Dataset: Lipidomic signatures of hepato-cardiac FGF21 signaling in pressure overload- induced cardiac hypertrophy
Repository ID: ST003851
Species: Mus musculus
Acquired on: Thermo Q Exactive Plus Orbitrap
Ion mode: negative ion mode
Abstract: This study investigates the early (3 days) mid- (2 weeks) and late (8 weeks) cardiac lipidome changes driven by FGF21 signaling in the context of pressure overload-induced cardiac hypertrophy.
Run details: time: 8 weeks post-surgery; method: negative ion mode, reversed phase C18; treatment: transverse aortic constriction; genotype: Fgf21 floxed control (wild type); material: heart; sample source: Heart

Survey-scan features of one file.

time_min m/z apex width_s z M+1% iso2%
5.92 563.2275 2.5e6 4 1 22 43
5.92 561.2265 1.7e6 5 - - -
5.92 562.2289 1.5e6 4 - - -
5.92 560.2283 1.5e6 5 - - -
5.92 557.2291 1.4e6 5 1 25 66
5.92 867.5510 1.1e6 7 1 43 24
5.92 501.2680 9.4e5 4 1 26 -
5.92 838.4340 6.9e5 4 - - -
5.92 964.5373 5.0e5 12 1 89 -
5.92 744.4977 4.7e5 9 - - -
5.94 770.5137 4.8e7 5 1 52 14
5.94 158.9742 3.5e6 7 1 4 4
5.94 870.4389 2.4e6 5 1 60 -
5.94 830.5352 2.3e6 6 1 51 15
5.94 886.4336 1.3e6 5 1 65 -
5.94 834.5308 7.3e5 6 1 56 -
5.94 948.3937 5.7e5 5 - - -
5.94 945.3946 4.7e5 3 1 64 -
5.94 159.9743 4.4e5 8 - - -
6.00 204.9395 7.6e5 18 - - -
6.01 159.8926 7.5e5 15 - - -
6.01 750.5298 6.4e5 8 1 45 12
6.05 876.5769 1.5e7 8 1 54 15
6.05 814.5614 5.2e5 11 1 50 22
6.06 156.8936 5.5e5 14 - - -
6.06 744.4983 5.4e5 6 - - -
6.08 204.9396 6.0e5 6 - - -
6.14 773.5823 1.2e6 8 1 53 13
6.15 200.8580 6.4e5 9 - - -
6.20 834.5303 2.2e7 8 1 51 14
6.20 180.8584 4.5e5 9 - - -
6.22 776.5453 2.2e6 7 1 41 12
6.22 732.4984 1.0e6 7 1 48 13
6.26 892.5352 4.3e6 14 1 53 16
6.30 902.5918 6.9e5 7 1 46 17
6.34 885.5503 9.7e7 5 1 52 15
6.34 826.5611 6.3e7 9 1 50 14
6.34 766.5394 7.1e5 7 1 51 -
6.34 985.4755 6.9e5 5 1 76 -
6.35 939.3904 1.1e6 10 - - -
6.36 762.5086 2.1e8 7 1 47 12
6.36 821.5347 1.2e6 6 1 63 16
6.36 937.3891 1.0e6 10 - - -
6.36 934.3898 8.8e5 9 1 39 -
6.37 862.4336 6.0e6 11 1 57 23
6.37 940.3890 1.5e6 10 1 41 44
6.39 911.5663 1.7e6 6 1 54 19
6.39 938.3895 1.1e6 10 - - -
6.40 936.3887 5.1e5 10 - - -
6.42 746.5137 1.3e6 6 - - -
6.44 852.5764 2.0e7 10 1 52 14
6.44 720.4979 1.3e6 6 1 57 17
6.46 818.5347 6.2e5 15 1 46 17
6.50 864.5768 1.0e6 9 1 71 20
6.51 888.4494 4.5e6 8 1 54 18
6.51 749.5816 1.4e6 8 1 41 10
6.51 966.4047 1.1e6 9 1 44 47
6.51 964.4050 8.2e5 9 1 88 -
6.51 772.5292 4.4e5 8 1 60 -
6.52 788.5245 9.2e7 9 1 49 13
6.52 963.4048 6.5e5 9 - - -
6.52 960.4055 6.1e5 8 1 47 74
6.55 861.5501 8.6e6 7 1 51 16
6.55 847.4437 1.7e6 7 1 62 24
6.55 925.3991 5.0e5 6 1 27 -
6.58 834.5660 2.5e7 7 1 51 14
6.59 747.5190 5.3e7 8 1 46 10
6.59 879.5950 4.8e5 6 1 22 -
6.60 802.5612 8.6e7 9 1 48 13
6.63 742.5410 8.2e5 9 1 53 -
6.66 752.5498 3.0e6 8 1 45 12
6.66 810.5293 1.8e6 10 1 51 12
6.70 159.8926 5.2e5 5 - - -
6.72 836.5450 6.4e5 11 1 51 -
6.72 190.8873 5.6e5 31 - - -
6.74 722.5138 1.1e6 7 1 46 13
6.76 814.5402 1.9e6 8 1 52 16
6.77 864.5767 7.6e6 8 1 53 15
6.77 860.5815 2.3e6 9 1 55 17
6.77 761.5819 1.4e6 8 1 41 12
6.78 848.5453 8.9e6 9 1 52 -
6.80 828.5772 2.2e7 10 1 48 14
6.81 738.5091 1.8e7 8 1 44 11
6.81 838.4337 6.1e5 7 1 54 21
6.90 764.5441 1.0e6 7 1 41 10
6.90 159.8926 5.0e5 10 - - -
6.94 836.5820 8.5e6 9 1 50 14
6.94 786.5299 9.3e5 14 1 46 -
6.95 156.8936 4.7e5 25 - - -
6.95 159.8926 4.6e5 9 - - -
6.99 776.5244 1.9e6 8 1 48 10
7.01 764.5250 2.0e7 11 1 46 13
7.02 878.5927 6.4e5 9 1 46 -
7.07 862.5975 8.6e5 9 1 55 17
7.08 887.5664 3.5e6 8 1 49 15
7.08 852.5768 3.4e6 11 1 48 21
7.10 158.9742 1.7e6 35 1 5 4
7.10 790.5400 1.6e6 10 1 48 13
7.13 714.5086 1.1e7 9 1 45 10
7.13 810.5660 3.2e6 10 1 46 14
7.13 814.4335 6.8e5 8 1 58 16
7.15 862.4338 7.2e5 9 1 56 22
7.15 1462.0282 7.0e5 6 1 82 34
7.15 790.5609 5.8e5 15 1 38 -
7.16 922.3945 2.0e6 9 1 80 -
7.18 746.5140 1.7e8 8 1 47 12
7.18 846.4386 1.2e7 8 1 58 17
7.18 1494.0330 3.3e6 7 1 91 41
7.18 924.3945 2.4e6 9 1 45 44
7.18 921.3947 1.7e6 9 - - -
7.18 918.3952 1.3e6 10 1 52 61
7.18 895.4429 5.3e5 13 1 66 -
7.20 844.4438 6.9e5 7 - - -
7.23 838.5877 4.4e5 12 - - -
7.27 876.4494 7.3e5 8 1 44 21
7.27 899.5665 6.5e5 8 1 48 14
7.29 776.5241 1.5e7 8 1 47 12
7.29 824.5455 1.9e6 12 1 47 -
7.30 840.5765 2.2e6 9 1 51 16
7.34 740.5247 7.7e6 9 1 44 10
7.37 772.5298 5.9e7 9 1 51 13
7.37 872.4548 3.9e6 7 1 55 21
7.37 950.4102 9.7e5 7 1 51 43
7.37 854.5928 7.9e5 15 - - -
7.37 948.4098 7.9e5 8 1 70 -
7.37 745.6112 6.6e5 30 1 46 -
7.37 947.4103 5.7e5 8 - - -
7.37 944.4109 5.4e5 8 1 42 52
7.39 802.5402 6.2e5 12 1 50 13
7.39 921.4590 6.1e5 10 1 53 16
7.39 180.8584 5.0e5 27 - - -
7.39 297.1531 4.7e5 77 - - -
7.45 866.5928 5.0e5 12 1 47 21
7.50 158.9742 1.8e6 32 - - -
7.50 325.1847 1.1e6 67 - - -
7.50 200.8580 1.0e6 26 - - -
7.50 242.9057 4.7e5 12 - - -
7.51 812.5824 1.0e6 12 1 47 15
7.51 812.5461 6.4e5 13 - - -
7.51 246.8237 5.9e5 19 - - -
7.51 339.2003 5.5e5 69 - - -
7.51 859.5884 5.2e5 27 - - -
7.51 766.5304 4.5e5 9 1 14 -
7.53 764.5247 4.0e6 15 - - -
7.53 748.5300 3.8e6 8 1 45 12
7.53 786.5665 2.7e6 11 1 49 12
7.57 765.5279 1.9e6 15 - - -
7.58 761.5348 5.7e5 10 1 46 15
7.60 848.5822 6.9e5 7 1 55 15
7.62 816.5773 3.6e6 7 1 47 12
7.62 838.5979 1.9e6 7 1 49 12
7.62 187.8878 4.5e5 28 - - -
7.67 833.5544 8.8e5 13 1 34 -
7.67 159.8926 7.6e5 22 - - -
7.67 204.9395 6.4e5 39 - - -
7.67 202.9388 5.1e5 51 - - -
7.67 800.5461 4.8e5 12 1 46 -
7.70 854.5928 8.7e5 8 1 55 20
7.70 187.8877 6.1e5 22 - - -
7.70 775.5493 4.7e5 9 1 27 -
7.70 186.8869 4.5e5 15 - - -
7.72 832.5509 1.8e6 10 - - -
7.72 162.8922 1.3e6 56 - - -
7.72 190.8873 9.6e5 32 - - -
7.72 160.8914 9.2e5 53 - - -
7.72 156.8935 7.7e5 31 - - -
7.72 188.8866 7.4e5 23 - - -
7.72 184.8886 6.3e5 26 - - -
7.72 798.5451 6.1e5 9 1 75 -
7.72 161.8928 5.5e5 45 - - -
7.72 222.8775 5.4e5 11 - - -
7.72 164.8942 5.2e5 29 - - -
7.72 192.8894 4.5e5 22 - - -
7.73 158.8918 4.9e5 54 - - -
7.75 818.5718 2.0e6 9 1 53 17
7.75 774.5462 7.0e5 11 - - -
7.75 895.5822 4.5e5 14 1 62 -
7.76 878.5924 2.0e8 9 1 53 16
7.76 868.5644 4.9e5 11 1 42 39
7.78 161.8843 6.0e5 35 - - -
7.78 788.5811 4.9e5 12 - - -
7.80 722.5136 2.9e7 7 1 43 10
7.81 775.5975 4.3e6 10 1 44 13
7.82 822.4392 5.4e5 6 1 49 -
7.83 905.6114 4.6e5 9 1 47 -
7.86 752.5239 2.1e6 9 1 52 11
7.87 904.6084 8.2e5 10 - - -
7.89 748.5294 1.7e7 9 1 48 12
7.89 766.5398 4.9e5 11 1 56 16
7.89 848.4546 4.5e5 6 1 51 22
7.94 778.5615 2.6e7 11 1 45 12
7.94 760.5294 1.7e6 10 1 50 13
7.94 834.7649 4.8e5 9 - - -
8.03 156.8936 4.9e5 6 - - -
8.09 156.8936 5.2e5 3 - - -
8.10 774.5455 2.3e6 10 1 50 12
8.10 190.8874 6.9e5 10 - - -
8.16 159.8926 6.1e5 13 - - -
8.16 744.5562 5.8e5 13 1 46 15
8.16 161.8844 4.5e5 19 - - -
8.17 698.5138 4.9e6 9 1 45 10
8.17 801.6142 2.6e6 10 1 51 11
8.17 158.9742 1.5e6 32 - - -
8.17 204.9395 6.3e5 13 - - -
8.17 156.8936 5.7e5 5 - - -
8.19 804.5773 6.1e7 13 1 49 13
8.22 818.5710 5.0e5 10 1 60 20
8.23 728.5244 6.4e5 9 1 49 16
8.23 156.8936 5.9e5 7 - - -
8.26 750.5453 6.5e5 11 1 51 16
8.27 760.5294 4.7e6 10 1 46 12
8.29 582.5109 1.9e6 8 1 36 8
8.38 724.5293 1.4e6 17 - - -
8.39 854.5922 6.4e7 9 1 53 14
8.39 794.5709 6.2e5 10 1 55 -
8.43 158.9741 1.0e6 11 - - -
8.43 725.5321 7.3e5 17 1 26 -
8.47 971.4260 4.7e5 16 - - -
8.48 906.4606 7.1e5 16 - - -
8.49 888.4714 4.7e5 14 1 61 -
8.51 970.4228 9.6e5 17 - - -
8.53 790.5402 3.7e8 10 1 50 14
8.53 890.4650 1.0e7 13 1 60 22
8.53 880.6081 7.8e6 14 1 49 17
8.53 966.4206 1.6e6 16 1 89 -
8.54 968.4205 2.4e6 16 1 40 -
8.54 965.4209 1.6e6 16 - - -
8.54 962.4208 1.4e6 14 1 47 48
8.54 907.4619 6.1e5 14 1 30 -
8.55 788.5458 7.5e5 11 1 48 -
8.59 816.5556 4.2e6 6 1 50 11
8.61 749.5334 9.1e5 14 - - -
8.67 748.5296 1.7e6 11 - - -
8.67 892.6087 6.2e5 7 1 51 19
8.69 158.9743 1.4e6 34 - - -
8.69 204.9396 5.0e5 5 - - -
8.70 775.5505 2.1e6 12 1 46 12
8.73 156.8936 4.9e5 9 - - -
8.75 862.5977 2.1e6 10 1 50 16
8.77 204.9396 5.5e5 5 - - -
8.78 830.5933 4.3e7 13 1 50 14
8.80 162.8922 9.0e5 26 - - -
8.80 160.8915 6.1e5 24 - - -
8.83 190.8874 7.2e5 31 - - -
8.84 156.8936 5.5e5 17 - - -
8.84 188.8866 5.0e5 28 - - -
8.88 716.5247 2.9e6 12 1 42 10
8.88 204.9396 5.7e5 11 - - -
8.88 857.6122 4.5e5 12 1 31 -
8.91 159.8926 5.9e5 30 - - -
8.99 736.5299 5.6e5 9 1 48 -
9.00 892.6085 3.3e6 12 1 63 18
9.00 915.4697 5.8e5 19 1 50 -
9.08 789.6133 8.3e5 13 1 45 15
9.10 866.4653 5.6e6 10 1 55 16
9.10 944.4208 1.4e6 10 1 39 40
9.10 942.4206 1.0e6 9 1 81 -
9.10 938.4219 7.6e5 10 1 46 58
9.11 766.5404 1.1e8 10 1 48 13
9.11 941.4209 8.0e5 10 - - -
9.15 200.8580 7.2e5 11 - - -
9.15 180.8584 5.3e5 12 - - -
9.18 892.4815 4.5e5 7 1 52 18
9.21 792.5562 1.2e7 9 1 48 12
9.26 246.8237 7.0e5 13 - - -
9.26 244.8230 4.6e5 13 - - -
9.30 242.9058 5.2e5 11 - - -
9.32 804.5566 1.7e6 10 1 52 15
9.32 158.9743 1.4e6 26 - - -
9.32 864.6139 6.4e5 11 1 57 15
9.32 243.8993 5.4e5 8 - - -
9.34 162.8922 7.7e5 27 - - -
9.36 906.6247 5.8e5 10 1 59 20
9.38 159.8927 6.0e5 21 - - -
9.39 788.5825 2.7e6 10 1 48 13
9.43 880.6086 3.5e6 12 1 55 16
9.51 742.5407 2.9e7 11 1 44 11
9.51 856.6083 3.8e6 14 1 49 13
9.51 842.4653 1.6e6 8 1 54 -
9.51 818.5927 9.7e5 20 1 49 14
9.51 764.5824 4.7e5 17 - - -
9.53 890.4658 4.6e5 10 1 88 -
9.55 950.4260 1.1e6 10 - - -
9.55 751.5483 6.9e5 10 - - -
9.55 768.5572 6.7e5 10 1 50 -
9.58 774.5455 9.6e7 10 1 50 13
9.58 874.4705 5.7e6 10 1 61 19
9.58 952.4259 1.6e6 10 1 41 38
9.58 951.4272 1.1e6 9 - - -
9.58 949.4261 9.5e5 10 - - -
9.59 750.5449 1.5e6 10 - - -
9.59 946.4264 7.1e5 10 - - -
9.59 745.6112 6.8e5 16 1 56 18
9.59 948.4250 5.1e5 8 - - -
9.60 613.5165 1.1e6 9 1 40 7
9.60 710.5042 6.2e5 8 1 48 13
9.62 596.5265 9.8e6 8 1 44 9
9.62 158.9743 2.1e6 218 - - -
9.62 180.8585 5.5e5 19 - - -
9.63 800.5609 1.5e6 10 1 49 15
9.63 923.4746 5.3e5 16 1 58 20
9.71 804.5565 9.0e6 9 1 51 13
9.76 868.6089 1.5e6 13 1 54 -
9.81 790.5983 7.2e5 19 1 47 12
9.89 242.9058 7.9e5 39 - - -
9.91 245.8948 6.9e5 18 - - -
9.93 200.8581 1.9e6 41 - - -
9.93 199.8503 5.9e5 36 - - -
9.93 201.8582 4.5e5 40 - - -
9.96 243.8994 1.7e6 19 - - -
9.96 244.8972 1.3e6 19 - - -
9.96 198.9036 5.1e5 17 - - -
10.02 776.5617 2.5e6 11 1 49 15
10.03 780.5562 5.3e5 11 1 50 16
10.07 244.8230 7.3e5 42 - - -
10.07 336.8564 5.9e5 39 - - -
10.15 792.5566 1.4e7 11 1 51 13
10.19 700.5298 2.6e6 11 1 40 10
10.19 246.8238 1.0e6 40 - - -
10.20 768.5561 4.0e6 11 1 46 13
10.23 243.8241 6.9e5 39 - - -
10.23 240.8251 6.0e5 40 - - -
10.23 245.8243 4.4e5 38 - - -
10.24 844.6092 1.1e6 13 1 49 15
10.34 750.5457 1.4e7 11 1 47 12
10.36 882.6245 1.4e6 11 1 54 15
10.42 906.6247 1.5e6 14 1 54 17
10.46 829.6453 5.4e5 13 1 56 17
10.47 803.6301 1.5e7 12 1 48 12
10.47 776.5614 7.1e6 12 1 50 13
10.47 780.5560 2.5e6 11 1 50 13
10.47 859.5886 8.0e5 38 - - -
10.47 204.9396 5.7e5 55 - - -
10.52 860.5917 4.4e5 38 - - -
10.57 204.9396 5.1e5 23 - - -
10.63 806.5932 4.4e6 12 1 48 13
10.66 244.8971 4.7e5 10 - - -
10.68 243.8993 9.6e5 12 - - -
10.68 246.8238 4.8e5 13 - - -
10.69 190.8874 6.3e5 24 - - -
10.69 818.5720 5.8e5 11 1 50 18
10.83 855.6607 2.8e6 11 - - -
10.87 856.6641 1.4e6 11 1 33 7
10.88 726.5456 5.4e6 11 1 44 10
10.88 752.5609 5.1e5 13 1 40 14
10.90 832.6089 2.4e7 20 1 52 14
10.91 756.5558 4.4e5 12 1 43 13
10.95 829.6457 3.5e6 13 1 48 13
10.98 789.5646 4.5e5 12 1 31 -
11.02 788.5612 9.9e5 12 - - -
11.10 794.5720 2.0e6 11 1 53 13
11.14 610.5423 9.4e5 9 1 44 9
11.15 818.5723 2.3e6 11 1 50 14
11.25 882.6249 4.5e5 16 1 53 -
11.40 858.6245 2.0e6 19 - - -
11.40 718.5406 9.2e5 13 1 42 12
11.41 649.4552 4.4e5 10 1 50 10
11.44 859.6278 9.8e5 19 - - -
11.51 776.5613 7.2e5 15 1 53 15
11.63 817.6456 8.0e5 14 1 51 15
11.64 636.5583 7.5e5 9 1 43 11
11.67 199.8503 6.4e5 70 - - -
11.74 204.9397 5.5e5 59 - - -
11.76 744.5566 6.6e6 13 1 44 10
11.80 190.8875 7.1e5 137 - - -
11.93 156.8937 5.8e5 127 - - -
11.94 159.8927 6.6e5 208 - - -
12.00 843.6610 6.1e5 16 - - -
12.04 794.5720 9.2e5 12 1 51 15
12.09 817.6457 3.8e6 16 1 50 13
12.14 770.5718 7.8e5 13 1 48 13
12.29 187.8879 4.5e5 220 - - -
12.31 160.8915 7.2e5 216 - - -
12.33 242.9058 9.2e5 115 - - -
12.43 244.8230 7.8e5 117 - - -
12.48 336.8564 5.6e5 114 - - -
12.50 243.8242 7.7e5 113 - - -
12.50 199.8503 6.9e5 15 - - -
12.50 240.8251 6.7e5 117 - - -
12.56 200.8581 2.0e6 117 - - -
12.56 201.8582 4.5e5 115 - - -
12.57 246.8237 1.1e6 117 - - -
12.59 778.5769 9.0e5 15 1 53 -
12.59 828.5928 5.9e5 13 1 57 -
12.59 204.9396 5.1e5 37 - - -
12.59 242.8235 4.4e5 115 - - -
12.64 802.5772 9.0e6 14 1 52 13
12.64 859.5886 4.4e5 13 1 53 21
12.66 843.6608 1.5e6 17 1 48 15
12.71 846.6240 4.7e5 31 - - -
12.78 199.8502 6.6e5 16 - - -
12.81 161.8845 4.6e5 216 - - -
12.87 199.8502 5.9e5 3 - - -
12.91 199.8502 6.6e5 5 - - -
13.02 244.8971 4.9e6 15 1 4 3
13.02 199.8502 5.3e5 9 - - -
13.03 243.8993 1.1e7 12 - - -
13.03 245.8946 4.2e6 11 - - -
13.03 325.1849 2.1e6 71 - - -
13.03 198.9035 1.8e6 15 - - -
